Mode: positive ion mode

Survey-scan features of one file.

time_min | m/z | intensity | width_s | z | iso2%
8.68 | 132.066 | 6.8e7 | 16 | 1 | 1
8.68 | 86.060 | 1.5e6 | 12 | 1 | 6
8.70 | 203.066 | 2.0e7 | 18 | 1 | 1
8.70 | 133.069 | 4.0e6 | 12 | 1 | -
8.70 | 185.056 | 2.7e6 | 16 | 1 | -
8.70 | 118.086 | 1.7e6 | 10 | - | -
8.70 | 225.048 | 1.5e6 | 16 | 1 | -
8.70 | 167.045 | 6.9e5 | 16 | - | -
8.70 | 322.124 | 6.1e5 | 13 | 1 | -
8.72 | 258.110 | 9.7e7 | 18 | 1 | 1
8.75 | 280.091 | 9.3e5 | 15 | 1 | -
8.77 | 104.107 | 4.7e6 | 16 | - | -
8.77 | 86.060 | 1.0e6 | 7 | - | -
8.77 | 251.123 | 6.1e5 | 16 | - | -
8.77 | 258.121 | 5.3e5 | 12 | - | -
8.77 | 125.000 | 5.1e5 | 15 | - | -
8.80 | 94.062 | 2.3e6 | 9 | - | -
8.80 | 90.055 | 1.6e6 | 13 | 1 | -
8.80 | 130.063 | 7.0e5 | 15 | - | -
8.80 | 129.066 | 5.4e5 | 16 | - | -
8.82 | 441.162 | 2.1e7 | 15 | 1 | 3
8.90 | 666.131 | 6.4e5 | 12 | 1 | 14
8.90 | 380.111 | 5.7e5 | 10 | 1 | -
8.95 | 171.076 | 1.9e6 | 4 | - | -
8.95 | 147.076 | 8.0e5 | 4 | - | -
9.02 | 84.044 | 4.6e6 | 7 | - | -
9.02 | 104.107 | 1.8e6 | 7 | - | -
9.02 | 146.092 | 1.1e6 | 13 | 1 | -
9.07 | 147.077 | 4.5e6 | 7 | - | -
9.10 | 170.055 | 2.5e6 | 12 | - | -
9.10 | 348.069 | 7.3e5 | 25 | - | -
9.10 | 295.139 | 5.7e5 | 10 | - | -
9.14 | 508.123 | 6.5e5 | 10 | - | -
9.14 | 323.094 | 5.0e5 | 22 | - | -
9.14 | 85.052 | 4.6e5 | 13 | - | -
9.17 | 148.073 | 3.4e8 | 18 | 1 | 1
9.17 | 130.050 | 3.2e8 | 19 | 1 | 1
9.17 | 131.047 | 6.9e7 | 19 | 1 | 1
9.17 | 149.077 | 2.0e7 | 18 | 1 | -
9.17 | 84.044 | 1.4e7 | 18 | 1 | -
